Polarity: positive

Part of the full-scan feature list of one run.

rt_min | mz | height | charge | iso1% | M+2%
16.99 | 586.516 | 3.6e2 | - | - | -
16.99 | 702.215 | 2.1e2 | - | - | -
17.00 | 340.361 | 2.0e2 | - | - | -
17.01 | 338.328 | 2.4e3 | - | - | -
17.01 | 676.674 | 4.3e2 | 1 | 36 | -
17.01 | 531.460 | 2.3e2 | - | - | -
17.01 | 339.348 | 1.3e3 | - | - | -
17.01 | 675.676 | 6.0e2 | - | - | -
17.01 | 547.502 | 2.2e2 | - | - | -
17.01 | 338.793 | 2.1e2 | - | - | -
17.01 | 228.202 | 2.0e2 | - | - | -
17.03 | 482.466 | 3.0e2 | - | - | -
17.03 | 598.533 | 2.3e2 | - | - | -
17.04 | 454.417 | 4.6e2 | - | - | -
17.04 | 567.567 | 2.8e2 | - | - | -
17.04 | 543.461 | 2.0e2 | - | - | -
17.05 | 586.526 | 3.4e2 | 1 | 49 | -
17.05 | 600.545 | 3.2e2 | - | - | -
17.05 | 468.447 | 2.7e2 | - | - | -
17.05 | 529.436 | 2.4e2 | - | - | -
17.06 | 596.609 | 5.3e2 | - | - | -
17.06 | 571.478 | 2.5e2 | - | - | -
17.06 | 582.594 | 5.3e2 | - | - | -
17.06 | 561.515 | 2.6e2 | - | - | -
17.06 | 547.496 | 2.6e2 | - | - | -
17.06 | 461.387 | 2.5e2 | - | - | -
17.06 | 542.459 | 2.5e2 | - | - | -
17.06 | 654.596 | 2.1e2 | - | - | -
17.06 | 481.344 | 2.0e2 | - | - | -
17.07 | 628.573 | 3.3e2 | - | - | -
17.07 | 533.485 | 2.6e2 | - | - | -
17.07 | 526.438 | 2.4e2 | - | - | -
17.07 | 652.670 | 2.3e2 | - | - | -
17.07 | 575.536 | 2.3e2 | - | - | -
17.07 | 467.432 | 2.2e2 | - | - | -
17.08 | 580.581 | 6.8e2 | - | - | -
17.08 | 436.392 | 2.1e2 | - | - | -
17.08 | 483.459 | 2.0e2 | - | - | -
17.09 | 528.434 | 3.7e2 | - | - | -
17.09 | 505.450 | 3.0e2 | - | - | -
